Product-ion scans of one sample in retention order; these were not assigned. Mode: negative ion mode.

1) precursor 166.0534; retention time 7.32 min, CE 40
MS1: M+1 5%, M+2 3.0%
166.054:100 79.956:76 133.888:11 52.654:10 138.672:9 56.624:8 158.293:8 52.663:8

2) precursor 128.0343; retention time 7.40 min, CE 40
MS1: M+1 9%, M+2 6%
128.034:100 109.687:54 55.660:43 66.360:43

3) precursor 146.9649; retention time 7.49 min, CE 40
61.987:100

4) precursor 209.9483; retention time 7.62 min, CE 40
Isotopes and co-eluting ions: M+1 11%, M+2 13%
61.987:100 209.948:57 74.374:9 109.258:9 100.556:9 146.852:8 65.779:8 53.693:8 146.708:8 65.775:8

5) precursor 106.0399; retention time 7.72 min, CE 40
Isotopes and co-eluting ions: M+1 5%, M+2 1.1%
106.040:100 65.013:24 69.836:19 53.584:15 74.098:15

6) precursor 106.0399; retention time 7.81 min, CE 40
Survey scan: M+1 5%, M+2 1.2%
65.013:100 100.565:20 70.845:16 51.311:15 85.968:15

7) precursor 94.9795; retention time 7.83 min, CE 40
76.969:100 94.979:44

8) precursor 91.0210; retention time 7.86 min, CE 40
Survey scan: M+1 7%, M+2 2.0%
74.990:100 91.021:17 85.030:10 59.966:10

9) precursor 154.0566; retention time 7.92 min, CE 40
88.391:100 102.571:98 58.096:83

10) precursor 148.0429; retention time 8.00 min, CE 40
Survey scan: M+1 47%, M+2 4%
102.931:100 71.282:86 80.685:84 71.868:82 97.564:80 69.293:76

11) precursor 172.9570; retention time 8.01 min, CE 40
154.946:100 172.957:16 59.883:7 88.385:7 138.737:6 60.968:6

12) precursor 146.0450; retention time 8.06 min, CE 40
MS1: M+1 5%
74.024:100 98.024:47 133.995:47 126.114:45 115.064:42

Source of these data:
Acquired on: Thermo Q Exactive Orbitrap
Study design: Cell culture medium (DMEM with 10% fetal bovine serum) was treated with or without hydrogen peroxide to find catabolic products of tryptophan. The metabolomes of treated and untreated medium were compared by untargeted LC-MS.
Material: DMEM with 10% fetal bovine serum
Run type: medium control
Sample: group: +DON; chromatography: HILIC; SeQuant ZIC-pHILIC 5um polymer, 150x2.1mm
Title: Identifying a tryptophan derivative in hydrogen peroxide-treated cell culture medium
Accession: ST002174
